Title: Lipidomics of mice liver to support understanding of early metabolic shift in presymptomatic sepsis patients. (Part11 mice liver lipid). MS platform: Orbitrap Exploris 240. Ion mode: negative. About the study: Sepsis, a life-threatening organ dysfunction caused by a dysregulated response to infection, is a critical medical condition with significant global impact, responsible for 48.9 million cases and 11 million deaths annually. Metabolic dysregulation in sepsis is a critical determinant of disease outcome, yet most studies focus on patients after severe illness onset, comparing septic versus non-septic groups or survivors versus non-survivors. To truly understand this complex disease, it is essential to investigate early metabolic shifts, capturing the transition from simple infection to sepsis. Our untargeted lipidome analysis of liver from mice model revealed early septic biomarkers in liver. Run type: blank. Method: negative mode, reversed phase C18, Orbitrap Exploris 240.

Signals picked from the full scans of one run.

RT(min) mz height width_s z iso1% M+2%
10.69 461.116 2.8e4 13 - - -
10.69 344.885 2.8e4 31 - - -
10.70 832.769 2.7e4 5 - - -
10.70 571.851 2.7e4 10 - - -
10.72 650.868 2.6e4 5 - - -
10.73 362.934 3.9e4 7 - - -
10.73 780.825 2.5e4 7 - - -
10.74 706.761 2.9e4 13 - - -
10.74 227.495 2.5e4 15 - - -
10.75 324.942 2.5e4 20 - - -
10.76 362.940 3.5e4 5 - - -
10.76 504.804 3.2e4 28 - - -
10.77 436.816 3.0e4 29 - - -
10.77 208.936 2.6e4 22 - - -
10.78 541.839 3.4e4 16 - - -
10.78 320.886 3.0e4 38 - - -
10.78 640.837 2.9e4 15 - - -
10.78 318.851 2.9e4 18 - - -
10.78 442.833 2.6e4 7 - - -
10.79 263.852 4.2e4 38 - - -
10.79 496.103 2.8e4 28 - - -
10.79 284.950 2.6e4 5 - - -
10.80 616.224 2.9e4 25 - - -
10.80 378.276 2.6e4 8 - - -
10.81 227.795 4.6e4 9 - - -
10.81 227.895 3.2e4 5 - - -
10.81 384.935 2.6e4 15 - - -
10.81 550.797 2.6e4 5 - - -
10.81 503.140 2.5e4 7 - - -
10.82 371.900 3.1e4 3 - - -
10.82 520.832 2.5e4 5 - - -
10.84 557.816 3.4e4 53 - - -
10.84 519.850 3.2e4 3 - - -
10.84 306.859 2.7e4 42 - - -
10.85 564.829 5.3e4 13 - - -
10.86 222.028 3.4e4 39 - - -
10.86 562.817 3.1e4 26 - - -
10.86 598.854 3.0e4 18 - - -
10.87 452.862 3.4e4 13 - - -
10.87 293.179 2.8e4 20 - - -
10.88 729.177 2.9e4 18 - - -
10.88 260.983 2.7e4 38 - - -
10.88 438.893 2.6e4 13 - - -
10.89 572.851 3.7e4 15 - - -
10.89 583.824 2.7e4 11 - - -
10.89 714.768 2.5e4 7 - - -
10.90 618.784 3.1e4 12 - - -
10.94 362.934 4.3e4 9 - - -
10.94 842.794 3.3e4 22 - - -
10.95 722.795 4.9e4 7 - - -
10.95 328.880 3.1e4 48 - - -
10.95 322.905 2.6e4 24 - - -
10.96 842.731 3.3e4 7 - - -
10.96 217.850 3.0e4 83 - - -
10.96 344.884 2.8e4 24 - - -
10.96 848.747 2.6e4 20 - - -
10.97 227.496 2.9e4 18 - - -
10.98 233.155 2.7e4 9 - - -
10.98 320.886 2.6e4 7 - - -
10.98 625.802 2.5e4 5 - - -
10.99 630.805 3.3e4 12 - - -
10.99 336.931 3.1e4 86 - - -
10.99 587.837 3.1e4 20 - - -
10.99 440.909 2.6e4 20 - - -
11.00 427.858 3.4e4 8 - - -
11.00 391.887 2.9e4 19 - - -
11.01 684.826 3.6e4 85 - - -
11.01 501.859 2.7e4 17 - - -
11.01 436.816 2.6e4 14 - - -
11.01 639.838 2.5e4 7 - - -
11.02 284.950 3.4e4 12 - - -
11.03 650.801 4.2e4 13 - - -
11.03 227.493 2.6e4 50 - - -
11.03 655.823 2.5e4 7 - - -
11.03 373.904 2.5e4 6 - - -
11.04 586.820 5.3e4 10 - - -
11.04 728.812 3.2e4 81 - - -
11.04 257.955 2.7e4 57 - - -
11.04 346.882 2.5e4 25 - - -
11.06 388.875 3.3e4 5 - - -
11.07 233.155 2.8e4 38 - - -
11.07 519.850 2.7e4 7 - - -
11.07 743.137 2.6e4 7 - - -
11.07 258.952 2.6e4 15 - - -
11.08 618.784 4.5e4 9 - - -
11.08 429.877 2.5e4 7 - - -
11.09 324.882 3.1e4 31 - - -
11.09 504.804 2.9e4 7 - - -
11.09 424.843 2.5e4 9 - - -
11.11 696.794 4.9e4 10 - - -
11.11 222.811 2.8e4 3 - - -
11.11 391.031 2.7e4 9 - - -
11.11 842.734 2.6e4 11 - - -
11.11 598.793 2.5e4 8 - - -
11.11 572.790 2.4e4 16 - - -
11.12 758.765 4.4e4 16 - - -
11.12 718.786 3.7e4 17 - - -
11.12 638.774 2.9e4 5 - - -
11.13 362.935 5.6e4 7 - - -
11.13 299.919 4.5e4 10 - - -
